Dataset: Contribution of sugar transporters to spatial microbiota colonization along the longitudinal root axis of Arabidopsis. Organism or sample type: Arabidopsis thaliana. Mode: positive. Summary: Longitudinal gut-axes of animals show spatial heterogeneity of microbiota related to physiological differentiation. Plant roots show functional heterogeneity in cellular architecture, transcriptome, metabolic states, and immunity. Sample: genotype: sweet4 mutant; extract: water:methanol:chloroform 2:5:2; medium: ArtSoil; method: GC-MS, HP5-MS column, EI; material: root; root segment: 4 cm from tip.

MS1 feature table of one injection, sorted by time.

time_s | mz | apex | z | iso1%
668 | 191.1 | 9.1e3 | 1 | 21
669 | 174.1 | 1.1e4 | - | -
669 | 142.1 | 3.7e3 | - | -
669 | 175.1 | 2.8e3 | - | -
669 | 267.0 | 2.7e3 | - | -
670 | 369.1 | 2.6e3 | 1 | 36
670 | 349.0 | 2.8e3 | 1 | 22
670 | 217.1 | 1.0e4 | 1 | 22
670 | 205.1 | 6.9e3 | 1 | 25
670 | 204.1 | 3.7e3 | - | -
670 | 307.1 | 2.3e3 | 1 | 31
670 | 103.0 | 5.4e3 | - | -
671 | 189.0 | 2.9e3 | - | -
671 | 221.0 | 2.4e3 | - | -
672 | 114.0 | 3.0e3 | - | -
674 | 128.1 | 1.4e4 | - | -
674 | 348.2 | 4.6e3 | - | -
674 | 250.1 | 2.6e3 | 1 | 25
674 | 293.1 | 3.9e3 | - | -
674 | 208.0 | 1.9e3 | - | -
675 | 349.1 | 3.9e3 | 1 | 38
675 | 160.0 | 2.5e3 | - | -
675 | 205.1 | 2.2e3 | - | -
675 | 191.0 | 2.1e3 | - | -
675 | 246.0 | 1.8e3 | - | -
675 | 117.0 | 1.6e4 | 1 | 15
675 | 216.1 | 9.8e3 | - | -
675 | 189.1 | 6.9e3 | - | -
675 | 334.1 | 6.7e3 | 1 | 32
675 | 292.1 | 6.1e3 | - | -
675 | 163.1 | 6.1e3 | 1 | 20
675 | 132.0 | 4.9e3 | - | -
675 | 172.0 | 4.6e3 | - | -
675 | 190.1 | 3.9e3 | - | -
675 | 244.0 | 3.6e3 | - | -
675 | 221.0 | 3.4e3 | - | -
675 | 306.1 | 1.1e4 | 1 | 28
675 | 70.0 | 5.2e3 | - | -
675 | 142.0 | 5.0e3 | - | -
675 | 115.0 | 4.4e3 | - | -
675 | 245.0 | 3.8e3 | - | -
675 | 215.0 | 1.7e3 | - | -
676 | 133.0 | 1.6e4 | - | -
676 | 72.1 | 8.8e3 | - | -
676 | 154.1 | 6.4e3 | - | -
676 | 273.0 | 3.5e3 | - | -
676 | 121.5 | 1.2e4 | - | -
676 | 214.0 | 5.5e3 | - | -
676 | 228.1 | 4.6e3 | - | -
676 | 86.0 | 4.3e3 | - | -
676 | 112.0 | 4.1e3 | - | -
676 | 141.0 | 3.2e3 | - | -
676 | 140.0 | 9.3e3 | - | -
676 | 113.0 | 3.2e3 | - | -
676 | 135.0 | 2.2e3 | - | -
676 | 150.0 | 2.1e3 | - | -
676 | 129.0 | 4.2e3 | - | -
676 | 93.6 | 3.1e3 | - | -
676 | 67.0 | 3.0e3 | - | -
677 | 96.1 | 8.2e3 | - | -
677 | 61.0 | 7.2e3 | - | -
677 | 97.0 | 2.4e3 | - | -
677 | 170.0 | 2.2e3 | - | -
677 | 110.0 | 2.0e3 | - | -
677 | 238.1 | 2.0e3 | - | -
677 | 95.0 | 1.9e3 | - | -
677 | 146.1 | 4.5e3 | - | -
677 | 83.1 | 3.6e3 | - | -
677 | 171.0 | 3.2e3 | - | -
677 | 82.0 | 2.4e3 | - | -
677 | 254.0 | 1.9e3 | - | -
677 | 237.1 | 3.2e3 | - | -
677 | 283.1 | 2.3e3 | - | -
677 | 186.1 | 9.4e3 | 1 | 17
677 | 276.1 | 8.0e3 | 1 | 24
677 | 173.0 | 2.8e3 | - | -
677 | 248.1 | 2.5e3 | 1 | 27
677 | 201.0 | 2.0e3 | - | -
677 | 224.0 | 1.9e3 | - | -
678 | 297.1 | 2.1e3 | 1 | 27
679 | 130.0 | 9.9e3 | - | -
679 | 232.1 | 7.7e3 | 1 | 21
680 | 216.1 | 1.4e4 | 1 | 26
680 | 100.0 | 1.3e4 | - | -
680 | 143.0 | 1.2e4 | - | -
680 | 142.1 | 9.1e3 | - | -
680 | 146.1 | 6.4e3 | - | -
680 | 144.3 | 5.4e3 | - | -
680 | 247.1 | 4.7e3 | - | -
680 | 87.0 | 3.2e3 | - | -
680 | 102.0 | 2.5e3 | - | -
680 | 246.1 | 1.4e4 | - | -
680 | 172.1 | 1.0e4 | - | -
680 | 133.0 | 9.8e3 | - | -
680 | 214.1 | 3.9e3 | - | -
680 | 116.0 | 3.0e3 | - | -
680 | 112.0 | 2.3e3 | - | -
680 | 221.0 | 1.9e3 | - | -
680 | 114.0 | 3.3e3 | - | -
680 | 68.0 | 2.3e3 | - | -
680 | 119.0 | 1.9e3 | - | -
680 | 219.0 | 1.8e3 | - | -
680 | 85.1 | 5.7e3 | - | -
681 | 71.1 | 6.1e3 | - | -
682 | 299.0 | 2.2e3 | 1 | 24
683 | 144.0 | 3.4e3 | - | -
683 | 132.0 | 7.8e3 | - | -
683 | 87.0 | 3.4e3 | - | -
683 | 116.0 | 3.2e3 | - | -
683 | 110.0 | 2.1e3 | - | -
683 | 83.1 | 1.7e4 | - | -
683 | 109.1 | 8.9e3 | - | -
683 | 216.1 | 8.9e3 | - | -
683 | 215.1 | 5.3e3 | - | -
683 | 95.1 | 3.7e3 | - | -
683 | 129.0 | 3.5e3 | - | -
683 | 201.1 | 3.4e3 | - | -
683 | 185.0 | 2.2e3 | - | -
683 | 228.1 | 2.1e3 | - | -
683 | 121.0 | 2.0e3 | - | -
683 | 213.1 | 1.6e4 | 1 | 20
683 | 111.1 | 1.3e4 | 1 | 14
683 | 115.1 | 1.2e4 | - | -
683 | 139.1 | 1.1e4 | 1 | 15
683 | 143.0 | 1.0e4 | - | -
683 | 113.1 | 4.7e3 | - | -
683 | 96.1 | 4.0e3 | - | -
683 | 257.1 | 1.9e3 | - | -
684 | 217.1 | 4.9e3 | - | -
684 | 172.0 | 1.9e3 | - | -
684 | 100.0 | 3.6e3 | - | -
684 | 171.0 | 6.1e3 | - | -
684 | 199.0 | 2.3e3 | - | -
684 | 329.1 | 2.4e3 | 1 | 31
686 | 66.0 | 9.6e3 | - | -
687 | 143.0 | 2.3e3 | - | -
687 | 115.0 | 4.4e3 | - | -
687 | 205.1 | 4.2e3 | - | -
687 | 177.0 | 2.6e3 | - | -
687 | 161.0 | 2.4e3 | - | -
687 | 219.1 | 2.1e3 | - | -
687 | 207.1 | 1.0e4 | 1 | 22
687 | 129.0 | 3.6e3 | - | -
687 | 165.0 | 1.8e3 | - | -
688 | 247.1 | 7.1e3 | 1 | 26
688 | 191.1 | 6.2e3 | - | -
688 | 91.0 | 4.7e3 | - | -
688 | 107.0 | 4.4e3 | - | -
688 | 128.0 | 4.2e3 | - | -
688 | 151.0 | 3.8e3 | - | -
688 | 105.0 | 3.4e3 | - | -
688 | 81.0 | 3.2e3 | - | -
688 | 124.0 | 3.0e3 | - | -
688 | 233.1 | 2.9e3 | - | -
688 | 189.0 | 2.7e3 | - | -
688 | 116.0 | 2.6e3 | - | -
688 | 95.1 | 2.4e3 | - | -
688 | 163.0 | 2.2e3 | - | -
688 | 145.0 | 1.8e3 | - | -
688 | 206.1 | 1.7e3 | - | -
688 | 175.1 | 5.4e3 | - | -
688 | 221.1 | 3.8e3 | - | -
688 | 179.0 | 3.2e3 | - | -
688 | 235.1 | 2.9e3 | - | -
688 | 135.0 | 2.7e3 | - | -
688 | 120.1 | 7.7e3 | - | -
688 | 243.1 | 3.2e3 | - | -
689 | 146.1 | 5.1e3 | - | -
690 | 66.9 | 1.7e3 | - | -
691 | 342.1 | 1.1e4 | 1 | 34
691 | 327.1 | 2.5e3 | 1 | 33
691 | 142.0 | 2.5e3 | - | -
692 | 84.1 | 3.5e3 | - | -
692 | 292.1 | 8.3e3 | 1 | 33
692 | 220.1 | 3.9e3 | - | -
692 | 217.1 | 3.6e3 | - | -
692 | 102.0 | 1.9e3 | - | -
692 | 221.0 | 1.7e3 | - | -
692 | 205.1 | 4.4e3 | 1 | 25
693 | 83.1 | 4.0e3 | - | -
693 | 231.1 | 2.8e3 | - | -
693 | 317.1 | 2.0e3 | - | -
693 | 191.0 | 3.8e3 | 1 | 21
694 | 232.0 | 4.5e3 | 1 | 23
694 | 242.1 | 2.7e3 | - | -
694 | 275.0 | 1.8e3 | - | -
694 | 186.0 | 1.8e3 | - | -
696 | 220.1 | 1.5e4 | - | -
696 | 218.1 | 1.3e4 | - | -
696 | 100.0 | 3.2e3 | - | -
696 | 243.2 | 7.7e3 | 1 | 24
697 | 207.0 | 6.7e3 | 1 | 25
697 | 355.1 | 4.0e3 | 1 | 38
697 | 341.0 | 3.9e3 | 1 | 35
697 | 281.0 | 2.2e3 | - | -
698 | 295.1 | 5.3e3 | 1 | 33
698 | 267.0 | 1.9e3 | - | -
698 | 219.1 | 7.0e3 | - | -
699 | 215.1 | 2.2e3 | - | -
699 | 83.1 | 3.9e3 | - | -
700 | 159.0 | 2.5e3 | - | -
700 | 143.0 | 1.9e3 | - | -
701 | 217.1 | 1.5e4 | 1 | 20
701 | 292.1 | 6.7e3 | 1 | 31
701 | 220.1 | 3.4e3 | - | -
702 | 205.0 | 3.3e3 | 1 | 24
702 | 102.0 | 2.1e3 | - | -
702 | 204.0 | 3.2e3 | - | -
704 | 383.2 | 4.0e3 | 1 | 32
704 | 83.0 | 2.7e3 | - | -
704 | 363.0 | 1.7e3 | - | -
704 | 169.1 | 2.6e3 | - | -
704 | 201.0 | 2.2e3 | - | -
704 | 66.9 | 1.9e3 | - | -
705 | 129.0 | 4.9e3 | - | -
705 | 157.0 | 1.8e3 | - | -
705 | 247.1 | 3.6e3 | - | -
706 | 198.0 | 3.1e3 | - | -
706 | 100.0 | 2.9e3 | - | -
707 | 70.1 | 5.3e3 | - | -
707 | 130.0 | 9.9e3 | - | -
707 | 184.0 | 5.7e3 | - | -
707 | 110.0 | 4.8e3 | - | -
707 | 224.0 | 3.6e3 | 1 | 27
708 | 114.0 | 2.1e3 | - | -
708 | 132.0 | 6.7e3 | - | -
708 | 159.0 | 1.9e3 | - | -
708 | 250.1 | 8.9e3 | 1 | 24
708 | 84.0 | 8.6e3 | - | -
708 | 146.1 | 6.6e3 | - | -
708 | 104.0 | 3.4e3 | - | -
708 | 118.0 | 3.2e3 | - | -
708 | 91.0 | 8.2e3 | - | -
708 | 105.0 | 6.5e3 | - | -
708 | 102.0 | 3.8e3 | - | -
708 | 116.0 | 2.6e3 | - | -
708 | 144.0 | 2.0e3 | - | -
709 | 187.0 | 1.8e3 | - | -
709 | 173.0 | 1.9e3 | - | -
709 | 153.0 | 2.6e3 | - | -
709 | 83.0 | 2.3e3 | - | -
712 | 71.1 | 7.1e3 | - | -
713 | 85.1 | 5.8e3 | - | -
713 | 99.1 | 2.2e3 | - | -
716 | 130.0 | 1.2e4 | - | -
716 | 128.0 | 3.7e3 | - | -
716 | 177.0 | 2.2e3 | - | -
716 | 89.0 | 1.9e3 | - | -
716 | 114.0 | 1.8e3 | - | -
716 | 116.0 | 1.5e4 | - | -
716 | 100.0 | 4.8e3 | - | -
716 | 118.0 | 4.7e3 | - | -
716 | 132.0 | 4.5e3 | - | -
716 | 143.0 | 4.2e3 | - | -
716 | 244.0 | 2.8e3 | - | -
716 | 141.0 | 2.8e3 | - | -
716 | 261.1 | 2.8e3 | 1 | 24
716 | 233.0 | 2.5e3 | - | -
716 | 235.0 | 2.4e3 | - | -
716 | 215.0 | 2.2e3 | - | -
716 | 145.0 | 2.0e3 | - | -
716 | 393.1 | 2.3e3 | 1 | 32
716 | 144.0 | 2.2e3 | - | -
716 | 186.0 | 2.0e3 | - | -
716 | 191.1 | 5.4e3 | - | -
716 | 231.1 | 4.5e3 | 1 | 26
716 | 221.0 | 2.3e3 | - | -
716 | 243.0 | 1.9e3 | - | -
716 | 333.1 | 1.8e3 | 1 | 29
716 | 234.1 | 1.2e4 | - | -
716 | 157.0 | 2.6e3 | - | -
717 | 71.1 | 6.9e3 | - | -
717 | 218.1 | 3.5e3 | - | -
717 | 299.0 | 1.7e3 | - | -
717 | 217.1 | 6.6e3 | - | -
718 | 155.0 | 2.4e3 | - | -
720 | 211.0 | 7.5e3 | - | -
720 | 283.0 | 2.9e3 | - | -
721 | 66.9 | 1.9e3 | - | -
722 | 156.1 | 4.9e3 | - | -
722 | 157.0 | 2.8e3 | - | -
722 | 327.1 | 3.1e3 | 1 | 31
723 | 254.0 | 1.8e3 | - | -
724 | 310.1 | 3.4e3 | 1 | 24
724 | 295.1 | 3.7e3 | 1 | 30
725 | 217.1 | 8.7e3 | - | -
725 | 244.0 | 2.5e3 | - | -
725 | 219.1 | 2.4e3 | - | -
726 | 305.1 | 2.0e3 | 1 | 30
726 | 292.1 | 2.9e3 | - | -
728 | 188.0 | 3.2e3 | - | -
728 | 216.1 | 3.0e3 | - | -
728 | 143.0 | 3.4e3 | - | -
728 | 144.1 | 2.6e3 | - | -
728 | 244.1 | 1.9e3 | - | -
728 | 70.1 | 6.5e3 | - | -
728 | 102.0 | 3.8e3 | - | -
728 | 162.0 | 2.2e3 | - | -
728 | 243.1 | 2.1e3 | - | -
731 | 140.0 | 6.8e3 | - | -
731 | 174.1 | 5.3e3 | - | -
731 | 101.0 | 4.4e3 | - | -
731 | 112.0 | 2.3e3 | - | -
731 | 99.0 | 2.2e3 | - | -
731 | 100.0 | 1.6e4 | - | -
731 | 363.1 | 1.3e4 | 1 | 36
731 | 204.1 | 1.3e4 | 1 | 23
731 | 133.0 | 1.3e4 | - | -
731 | 258.1 | 1.2e4 | 1 | 28
731 | 274.1 | 5.4e3 | - | -
731 | 72.1 | 5.2e3 | - | -
731 | 132.0 | 5.1e3 | - | -
731 | 219.1 | 4.9e3 | - | -
731 | 115.0 | 4.9e3 | - | -
731 | 221.1 | 4.8e3 | - | -
731 | 114.0 | 4.7e3 | - | -
731 | 113.0 | 4.2e3 | - | -
731 | 202.1 | 3.3e3 | - | -
731 | 203.0 | 3.0e3 | - | -
731 | 150.0 | 3.0e3 | - | -
731 | 214.0 | 2.8e3 | - | -
731 | 159.0 | 2.4e3 | - | -
731 | 244.1 | 2.3e3 | - | -
731 | 135.0 | 2.3e3 | - | -
731 | 172.0 | 2.2e3 | - | -
731 | 220.1 | 2.2e3 | - | -
731 | 216.0 | 2.2e3 | - | -
731 | 155.0 | 2.1e3 | - | -
731 | 321.1 | 1.9e3 | - | -
731 | 190.0 | 1.9e3 | - | -
731 | 275.1 | 1.8e3 | - | -
731 | 189.0 | 1.8e3 | - | -
731 | 245.1 | 6.2e3 | - | -
731 | 320.1 | 4.9e3 | - | -
731 | 86.0 | 2.7e3 | - | -
731 | 217.0 | 4.0e3 | - | -
732 | 255.0 | 2.0e3 | - | -
733 | 188.0 | 2.0e3 | - | -
734 | 262.1 | 6.2e3 | 1 | 26
734 | 267.0 | 3.6e3 | 1 | 30
734 | 223.1 | 2.8e3 | - | -
734 | 98.0 | 2.0e3 | - | -
736 | 100.0 | 5.9e3 | - | -
736 | 91.0 | 3.5e3 | - | -
737 | 138.1 | 1.7e4 | 1 | 11
737 | 108.1 | 8.6e3 | - | -
737 | 82.1 | 8.3e3 | - | -
737 | 97.1 | 7.9e3 | - | -
737 | 94.1 | 6.8e3 | - | -
737 | 81.1 | 6.5e3 | - | -
737 | 170.0 | 5.3e3 | 1 | 21
737 | 122.1 | 4.8e3 | 1 | 14
737 | 95.0 | 4.6e3 | - | -
737 | 93.0 | 4.0e3 | - | -
737 | 109.1 | 3.9e3 | - | -
737 | 62.0 | 3.6e3 | - | -
737 | 266.1 | 3.0e3 | - | -
737 | 185.1 | 1.6e4 | 1 | 15
737 | 110.1 | 1.4e4 | 1 | 14
737 | 83.1 | 1.1e4 | - | -
737 | 134.0 | 9.0e3 | - | -
737 | 136.1 | 6.0e3 | 1 | 17
737 | 80.0 | 5.3e3 | - | -
737 | 67.0 | 4.8e3 | - | -
737 | 68.1 | 3.1e3 | - | -
737 | 119.0 | 2.5e3 | - | -
737 | 63.0 | 2.0e3 | - | -
737 | 121.0 | 1.7e3 | - | -
737 | 145.1 | 2.5e3 | - | -
738 | 231.0 | 2.5e3 | - | -
740 | 188.1 | 4.6e3 | - | -
740 | 216.0 | 2.2e3 | - | -
740 | 189.0 | 2.1e3 | - | -
740 | 217.1 | 5.2e3 | - | -
740 | 218.0 | 2.6e3 | - | -
741 | 220.0 | 1.7e3 | - | -
741 | 333.1 | 1.9e3 | 1 | 34
741 | 204.1 | 3.9e3 | - | -
741 | 174.1 | 1.5e4 | - | -
741 | 197.0 | 2.7e3 | - | -
741 | 175.1 | 4.1e3 | - | -
741 | 286.1 | 1.8e3 | 1 | 31
742 | 377.2 | 6.1e3 | 1 | 21
742 | 285.0 | 1.8e3 | - | -
742 | 397.2 | 7.1e3 | 1 | 28
743 | 117.0 | 1.1e4 | - | -
743 | 132.0 | 5.0e3 | - | -
743 | 129.0 | 4.2e3 | - | -
743 | 257.2 | 1.1e4 | 1 | 24
743 | 145.0 | 2.2e3 | - | -
745 | 210.9 | 2.4e3 | - | -
746 | 214.2 | 8.2e3 | 1 | 26
747 | 116.0 | 2.7e3 | - | -
747 | 323.1 | 1.7e3 | 1 | 36
748 | 341.0 | 2.2e3 | - | -
748 | 326.1 | 8.3e3 | - | -
748 | 327.0 | 3.3e3 | - | -
748 | 414.1 | 2.1e3 | - | -
749 | 282.0 | 3.1e3 | - | -
750 | 221.1 | 1.2e4 | - | -
